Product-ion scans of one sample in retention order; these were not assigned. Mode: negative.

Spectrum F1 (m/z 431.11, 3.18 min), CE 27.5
351.20|100%
319.19|72%
349.14|48%
352.24|17%
320.29|15%
305.18|13%
275.19|12%
350.34|10%
273.09|9%
243.17|3%
317.18|3%
241.32|3%
276.19|3%
244.17|2%

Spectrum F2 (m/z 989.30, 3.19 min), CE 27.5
957.73|100%
966.74|79%
958.65|39%
967.63|32%
970.77|24%
971.59|17%
949.62|13%
948.75|8%
962.44|6%
972.41|4%
950.54|4%
909.54|3%
979.24|3%
780.78|3%

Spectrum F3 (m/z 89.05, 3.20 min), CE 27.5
88.88|100%

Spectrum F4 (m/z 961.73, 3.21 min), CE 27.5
940.03|100%
939.39|58%
877.62|18%
931.37|14%
904.12|13%
930.58|12%
882.11|12%
677.50|10%
855.63|8%
882.98|6%
878.55|6%
904.76|4%
856.62|3%
941.16|3%

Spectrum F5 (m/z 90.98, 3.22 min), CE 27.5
90.95|100%
70.91|6%
59.02|6%
88.93|4%

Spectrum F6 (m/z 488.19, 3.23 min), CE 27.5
408.14|100%
409.26|20%
406.25|8%
376.29|7%
471.11|3%
265.13|2%
368.14|2%

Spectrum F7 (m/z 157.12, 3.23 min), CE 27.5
157.07|100%
112.88|7%
138.95|6%
111.06|2%
113.90|1%
138.04|1%
128.99|1%
127.07|1%
94.95|1%
108.97|1%
141.07|1%

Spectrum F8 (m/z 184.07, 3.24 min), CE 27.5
138.91|100%
164.96|90%
89.00|54%
109.09|36%
141.22|18%
166.98|14%
123.01|12%
183.89|12%
100.97|11%
140.03|9%
165.87|9%
112.96|8%
155.18|8%
91.11|8%

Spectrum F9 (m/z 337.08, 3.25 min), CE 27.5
293.07|100%
294.08|11%

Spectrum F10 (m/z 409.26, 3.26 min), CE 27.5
329.28|100%
330.30|22%
390.12|3%

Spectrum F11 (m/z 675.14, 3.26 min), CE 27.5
337.06|100%
293.06|33%
338.12|12%
277.05|8%
294.16|4%
278.16|4%
292.16|2%

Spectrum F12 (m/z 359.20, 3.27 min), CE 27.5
315.02|100%
316.12|21%
313.07|8%

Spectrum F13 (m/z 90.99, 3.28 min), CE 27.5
90.99|100%
71.02|9%
59.04|7%
88.94|6%

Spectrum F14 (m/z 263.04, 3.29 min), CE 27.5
221.04|100%
244.99|63%
222.12|13%
246.07|6%
179.08|5%
177.99|4%
235.24|3%
193.03|3%
243.41|3%
217.06|2%

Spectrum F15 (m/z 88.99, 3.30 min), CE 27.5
88.96|100%
87.96|3%

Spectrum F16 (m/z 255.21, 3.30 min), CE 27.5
211.09|100%
236.94|21%
255.24|16%
212.12|15%
180.16|9%
226.96|8%
73.77|6%
233.12|5%
86.99|5%
131.01|5%
235.19|5%
191.98|3%
181.04|3%
197.05|3%

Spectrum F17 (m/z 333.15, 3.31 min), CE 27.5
289.06|100%
290.06|15%

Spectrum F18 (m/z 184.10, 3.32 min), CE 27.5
139.06|100%
88.99|51%
165.02|43%
141.01|26%
155.13|19%
69.03|13%
122.99|12%
165.91|12%
167.21|11%
140.03|8%
97.09|8%
124.92|7%
57.09|7%
101.09|7%

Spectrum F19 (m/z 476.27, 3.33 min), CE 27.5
281.04|100%
282.12|10%
194.06|4%
253.13|3%
431.26|2%
432.63|2%

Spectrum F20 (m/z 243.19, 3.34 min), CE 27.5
225.10|100%
226.95|26%
200.08|26%
181.11|23%
199.07|17%
226.08|13%
182.96|10%
224.45|9%
198.37|8%
202.14|6%
220.61|3%
201.02|3%
212.81|3%
223.24|3%

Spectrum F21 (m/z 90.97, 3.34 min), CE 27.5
90.91|100%
70.99|8%
58.96|7%
88.97|4%

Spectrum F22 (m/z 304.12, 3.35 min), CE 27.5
260.10|100%
99.00|4%
226.15|3%
173.12|2%

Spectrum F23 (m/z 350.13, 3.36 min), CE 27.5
263.05|100%
245.14|23%
211.16|14%
332.25|2%

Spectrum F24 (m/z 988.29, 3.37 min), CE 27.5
966.18|100%
967.07|22%
957.37|17%
970.31|4%
967.74|3%
761.29|3%
958.56|3%
969.44|2%
949.30|2%

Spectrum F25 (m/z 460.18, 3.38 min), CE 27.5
281.07|100%
282.12|13%
137.02|3%

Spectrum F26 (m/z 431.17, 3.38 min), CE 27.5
349.16|100%
319.16|84%
351.15|76%
305.13|42%
350.26|30%
273.10|25%
275.29|21%
320.15|19%
352.13|15%
241.12|13%
290.16|10%
306.27|9%
317.09|7%
412.26|7%

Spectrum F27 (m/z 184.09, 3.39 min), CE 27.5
165.10|100%
139.10|94%
89.00|79%
124.99|40%
139.85|35%
109.03|22%
141.16|22%
166.05|15%
110.98|14%
96.97|9%
68.87|8%
183.93|8%
166.99|7%
57.06|7%

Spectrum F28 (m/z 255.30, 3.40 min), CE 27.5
237.13|100%
193.08|86%
238.22|19%
154.02|15%
194.23|10%
255.29|7%
211.14|6%
210.06|4%
168.04|3%
212.18|2%

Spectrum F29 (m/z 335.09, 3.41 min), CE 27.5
96.90|100%
291.13|10%
316.45|9%
295.00|8%
317.22|7%
263.05|7%
307.14|6%
255.18|5%
290.28|5%
292.87|5%
205.93|4%
205.20|4%
141.96|4%
312.19|4%

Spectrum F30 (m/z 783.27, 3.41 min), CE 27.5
774.16|100%
765.61|13%
774.97|10%
764.83|8%
719.44|6%
720.43|3%

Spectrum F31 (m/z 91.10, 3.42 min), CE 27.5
90.91|100%
70.98|7%
58.98|6%
89.01|4%

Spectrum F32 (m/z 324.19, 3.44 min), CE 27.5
205.10|100%
306.14|88%
262.25|41%
280.25|33%
249.24|23%
206.10|21%
307.13|17%
263.28|9%
281.21|5%
250.14|4%
283.65|4%
267.20|4%
295.10|3%
282.95|3%

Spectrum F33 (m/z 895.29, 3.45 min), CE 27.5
880.04|100%
865.11|75%
871.64|52%
870.92|39%
856.17|23%
881.02|21%
850.15|19%
865.89|16%
774.16|14%
877.57|8%
876.82|6%
856.97|5%
861.98|5%
833.38|5%

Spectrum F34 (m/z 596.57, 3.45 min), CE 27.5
576.62|100%
586.50|46%
580.28|23%
566.46|11%
581.12|10%
570.47|7%
556.91|4%
567.08|3%
564.27|3%

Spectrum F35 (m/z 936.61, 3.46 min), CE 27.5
905.99|100%
913.29|29%
919.21|29%
918.25|8%
904.72|5%
891.67|5%
920.81|4%
814.82|4%
878.98|4%
914.35|3%
894.15|3%
910.15|3%
824.21|3%
917.32|3%

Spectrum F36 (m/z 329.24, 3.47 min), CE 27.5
271.20|100%
311.20|45%
272.21|16%
312.19|12%
285.25|7%
253.26|5%
254.25|3%
199.70|3%
267.11|2%
255.11|2%

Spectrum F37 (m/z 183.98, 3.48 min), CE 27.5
138.99|100%
165.08|86%
88.91|55%
68.99|25%
139.94|18%
101.11|16%
124.84|12%
184.10|12%
123.09|11%
109.17|10%
57.25|9%
154.99|9%
95.28|8%
141.16|8%

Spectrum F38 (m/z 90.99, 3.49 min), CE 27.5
90.97|100%
70.94|7%
59.05|5%
88.91|4%

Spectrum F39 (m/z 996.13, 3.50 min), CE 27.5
978.18|100%
977.30|51%
965.38|26%
964.50|25%
979.11|16%
942.43|15%
973.38|12%
974.16|10%
968.91|10%
969.57|8%
981.04|8%
975.02|7%
979.82|6%
966.21|5%

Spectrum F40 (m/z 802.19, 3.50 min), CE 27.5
792.68|100%
793.58|19%
784.22|6%
783.44|4%
756.36|3%
724.23|2%
664.82|2%

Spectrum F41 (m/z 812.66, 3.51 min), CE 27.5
803.62|100%
804.52|19%
756.38|6%
779.40|4%
699.85|4%
778.48|3%
684.17|3%
795.00|3%
739.47|3%
789.35|2%
781.81|2%
780.68|2%

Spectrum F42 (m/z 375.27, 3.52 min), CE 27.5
242.95|100%
331.00|7%
332.07|3%

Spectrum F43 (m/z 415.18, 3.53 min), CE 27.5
355.07|100%
356.18|26%
397.12|24%
338.17|21%
396.12|19%
299.28|12%
371.19|6%
339.23|6%
340.97|5%
281.99|4%
370.10|4%
337.44|4%
317.35|3%
287.41|2%

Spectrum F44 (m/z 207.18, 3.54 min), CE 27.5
96.90|100%
78.86|30%
198.09|9%
179.07|8%
166.88|7%
163.17|5%
164.04|4%
162.14|4%
189.04|4%
148.01|4%
141.74|4%
136.91|3%
178.07|3%
191.94|3%

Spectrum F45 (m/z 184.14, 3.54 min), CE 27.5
138.92|100%
88.96|74%
164.98|74%
141.06|72%
124.98|28%
140.00|22%
166.06|20%
109.18|18%
68.80|15%
167.02|15%
100.92|13%
151.04|12%
73.09|10%
112.93|9%

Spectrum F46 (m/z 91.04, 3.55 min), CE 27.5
90.88|100%
71.01|8%
58.99|6%
89.00|4%

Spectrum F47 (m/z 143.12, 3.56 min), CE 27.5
143.00|100%
124.95|2%
98.91|2%
110.86|1%
113.07|1%
97.94|1%
123.84|1%
97.10|1%

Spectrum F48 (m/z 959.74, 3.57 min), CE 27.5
929.16|100%
942.65|94%
941.77|94%
928.36|66%
935.65|44%
920.53|26%
919.64|22%
904.54|18%
926.86|17%
936.53|14%
913.58|13%
905.33|9%
895.66|9%
938.31|8%

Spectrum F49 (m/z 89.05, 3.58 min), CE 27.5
88.93|100%
88.08|5%

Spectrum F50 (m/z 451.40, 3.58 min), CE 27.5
225.17|100%
433.40|51%
434.35|16%
367.32|15%
226.16|11%
333.19|3%
309.23|2%
351.25|2%
368.23|2%

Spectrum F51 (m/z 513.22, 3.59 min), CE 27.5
451.43|100%
494.19|3%
495.32|3%

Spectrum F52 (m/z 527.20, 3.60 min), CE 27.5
451.45|100%
508.98|13%
483.26|7%
495.22|6%
485.86|5%
482.17|4%
436.93|3%
510.21|3%
492.12|3%
496.12|3%
366.18|3%
508.09|3%
481.44|2%
466.02|2%

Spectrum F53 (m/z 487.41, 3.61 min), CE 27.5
451.35|100%
412.25|94%
469.25|40%
469.97|39%
452.15|30%
413.44|25%
442.16|21%
444.48|16%
411.28|16%
468.16|15%
443.00|14%
458.17|13%
440.21|12%
326.11|9%

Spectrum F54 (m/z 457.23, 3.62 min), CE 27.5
377.05|100%
345.14|85%
375.17|41%
378.14|22%
346.14|19%
343.14|14%
313.25|13%
311.29|4%
314.13|3%
312.44|2%

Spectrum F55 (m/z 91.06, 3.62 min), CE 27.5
90.86|100%
70.96|8%
58.97|6%
88.99|3%

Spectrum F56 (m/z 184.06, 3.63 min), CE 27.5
139.00|100%
89.08|54%
165.04|40%
109.12|24%
140.88|23%
155.02|15%
140.00|11%
166.04|11%
142.03|11%
68.97|10%
122.88|9%
101.12|8%
98.95|7%
124.98|7%

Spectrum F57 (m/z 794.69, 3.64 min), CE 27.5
785.67|100%
786.53|17%
777.25|10%
776.44|9%
742.32|4%
743.42|3%
716.99|2%

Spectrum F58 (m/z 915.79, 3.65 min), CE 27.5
906.78|100%
907.70|17%
897.84|9%
898.61|6%

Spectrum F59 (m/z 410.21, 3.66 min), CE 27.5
392.15|100%
331.32|70%
281.09|57%
263.12|53%
127.99|28%
393.27|18%
219.14|14%
366.40|7%
264.17|5%
367.25|5%
348.22|4%
365.48|4%
374.10|4%
282.01|3%

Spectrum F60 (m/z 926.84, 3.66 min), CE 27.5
917.45|100%
918.08|87%
918.79|19%
853.61|10%
798.10|8%
814.21|8%
834.46|7%
908.70|7%
854.49|6%
909.43|6%
844.94|6%
907.73|6%
833.54|5%
890.00|4%

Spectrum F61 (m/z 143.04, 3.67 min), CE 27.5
143.02|100%
125.01|3%
99.11|1%
97.03|1%

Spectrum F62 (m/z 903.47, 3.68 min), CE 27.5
885.44|100%
619.32|80%
886.47|57%
562.41|41%
754.42|39%
505.36|37%
789.37|35%
567.33|35%
732.40|28%
470.33|25%
584.15|25%
397.16|23%
884.51|23%
755.47|18%

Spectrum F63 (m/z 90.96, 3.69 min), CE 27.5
90.90|100%
70.94|6%
58.91|6%
88.99|4%

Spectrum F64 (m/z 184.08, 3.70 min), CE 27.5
139.09|100%
165.06|69%
88.94|44%
112.98|13%
166.09|13%
101.14|11%
73.10|10%
137.09|10%
167.12|10%
138.30|10%
141.10|10%
92.92|9%
152.84|9%
140.28|9%

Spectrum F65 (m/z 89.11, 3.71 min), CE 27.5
88.92|100%
88.05|7%

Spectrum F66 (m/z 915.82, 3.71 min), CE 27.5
906.68|100%
893.26|37%
897.05|22%
907.51|19%
892.34|10%
899.05|9%
897.94|7%
883.84|6%
894.15|6%
870.66|6%
869.92|3%
871.54|3%
721.52|2%
714.50|2%

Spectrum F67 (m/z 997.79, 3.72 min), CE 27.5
774.27|100%
746.12|18%
745.47|13%
822.85|10%
764.87|9%
765.58|9%
775.44|9%
738.58|8%
831.53|7%
897.81|7%
988.47|7%
933.08|6%
967.07|6%
719.34|6%

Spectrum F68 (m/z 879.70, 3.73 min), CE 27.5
655.32|100%
656.08|98%
870.06|52%
627.01|32%
713.22|21%
482.20|20%
646.55|17%
703.93|11%
861.20|11%
704.61|9%
779.00|7%
779.61|7%
871.20|7%
657.04|7%

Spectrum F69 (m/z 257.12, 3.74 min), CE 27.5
239.11|100%
195.15|48%
240.16|13%
196.09|8%

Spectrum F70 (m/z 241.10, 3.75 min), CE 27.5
198.00|100%
199.10|11%
224.94|4%
223.04|2%

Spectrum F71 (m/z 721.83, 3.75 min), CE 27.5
703.02|100%
705.66|83%
369.17|67%
688.72|62%
698.59|59%
458.04|59%
676.71|56%
601.43|45%
683.38|40%
241.24|37%
635.34|34%
704.24|31%
492.71|31%
363.19|29%

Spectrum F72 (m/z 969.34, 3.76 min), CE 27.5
745.62|100%
773.92|68%
774.55|56%
773.31|29%
709.97|23%
960.13|21%
719.26|19%
738.57|17%
869.19|16%
765.20|16%
746.39|16%
736.65|14%
832.16|13%
951.17|12%

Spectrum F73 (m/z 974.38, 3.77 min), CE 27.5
750.15|100%
778.23|85%
778.95|61%
779.65|49%
714.64|42%
964.59|38%
751.10|37%
873.62|24%
836.21|20%
955.74|19%
743.08|17%
769.98|16%
743.96|13%
728.44|12%

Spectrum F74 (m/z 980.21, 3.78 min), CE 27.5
785.14|100%
756.54|74%
784.00|21%
842.62|20%
721.00|19%
786.03|19%
749.51|19%
880.13|16%
757.50|14%
741.39|13%
742.44|13%
670.29|8%
833.72|7%
719.44|7%

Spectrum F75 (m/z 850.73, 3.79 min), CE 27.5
655.63|100%
627.12|57%
841.65|35%
704.16|20%
750.80|13%
620.11|13%
656.62|12%
713.03|11%
627.96|11%
654.40|11%
832.46|10%
591.58|9%
482.36|9%
722.97|8%

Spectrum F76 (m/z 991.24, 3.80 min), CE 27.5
853.44|100%
854.16|84%
795.78|65%
767.54|34%
796.64|31%
844.69|21%
732.03|16%
741.49|7%
768.59|7%
955.87|7%
760.53|6%
973.68|6%
892.35|6%
858.15|5%

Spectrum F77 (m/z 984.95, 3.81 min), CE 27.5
789.59|100%
761.23|74%
847.26|28%
788.63|25%
762.06|17%
754.19|16%
750.46|14%
725.14|11%
726.02|11%
679.45|11%
884.62|10%
790.61|9%
747.90|8%
753.23|6%

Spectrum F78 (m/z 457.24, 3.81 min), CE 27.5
345.16|100%
377.22|84%
375.19|54%
343.18|21%
346.32|19%
378.27|17%
313.13|16%
376.15|11%
311.10|6%
344.18|5%
299.21|3%
314.25|2%

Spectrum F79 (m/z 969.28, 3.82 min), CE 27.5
774.20|100%
745.44|51%
746.16|37%
710.15|24%
775.06|17%
719.44|14%
773.18|14%
869.76|13%
765.40|11%
822.67|11%
739.20|10%
831.79|10%
951.28|9%
868.96|9%

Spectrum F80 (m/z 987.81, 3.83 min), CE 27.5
792.76|100%
763.96|43%
764.68|42%
728.68|30%
791.63|21%
756.55|17%
887.93|15%
757.37|13%
793.50|13%
910.24|12%
850.23|11%
888.54|10%
841.29|8%
783.35|7%

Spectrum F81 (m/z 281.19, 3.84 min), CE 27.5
223.95|100%
225.06|10%
237.07|3%
263.16|3%
182.11|2%

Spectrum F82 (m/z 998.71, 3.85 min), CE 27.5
775.26|100%
804.11|71%
803.51|69%
802.69|31%
768.20|28%
861.21|23%
739.66|20%
776.09|15%
778.56|14%
976.63|13%
898.84|13%
761.08|11%
862.05|10%
756.49|7%

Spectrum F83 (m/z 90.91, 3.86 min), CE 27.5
90.91|100%
70.97|10%
58.98|5%
88.97|4%

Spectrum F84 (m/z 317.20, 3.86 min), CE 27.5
197.99|100%

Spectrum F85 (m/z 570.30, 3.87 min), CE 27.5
408.22|100%
376.18|41%
409.26|18%
538.39|9%
377.22|6%
407.54|6%
432.20|4%
388.19|4%
539.33|3%
450.07|3%
390.35|2%
553.19|2%

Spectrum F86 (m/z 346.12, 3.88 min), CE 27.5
161.95|100%
302.27|2%

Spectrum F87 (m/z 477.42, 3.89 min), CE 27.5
391.32|100%
415.37|81%
459.22|56%
392.36|24%
416.35|18%
460.37|12%
343.24|3%

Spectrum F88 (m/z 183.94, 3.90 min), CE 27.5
139.02|100%
165.06|74%
88.98|67%
100.99|19%
153.02|15%
137.14|13%
166.07|13%
140.08|12%
69.03|11%
108.91|7%
150.81|7%
123.11|6%
153.97|6%
162.10|6%

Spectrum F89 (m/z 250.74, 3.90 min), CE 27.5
96.93|100%
78.94|22%
206.83|21%
206.01|11%
233.02|9%
179.07|6%
232.29|5%
218.98|4%
225.84|4%
235.07|3%
192.81|3%
204.48|2%
190.20|2%

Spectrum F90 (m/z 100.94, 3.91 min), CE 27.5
100.97|100%
56.97|13%
82.99|1%

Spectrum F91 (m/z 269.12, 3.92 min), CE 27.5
225.16|100%

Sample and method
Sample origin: Rattus norvegicus
Mass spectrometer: Thermo Q Exactive Orbitrap
Study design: Study of cerebral metabolite pools in rat brain after acute cocaine injection and after withdrawal following repeated cocaine, compared with controls.
Method: negative mode, reversed phase C18-PFP
Material: brain tissue
Sample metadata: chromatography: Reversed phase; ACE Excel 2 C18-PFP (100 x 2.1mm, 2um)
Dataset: Cocaine administration and withdrawal
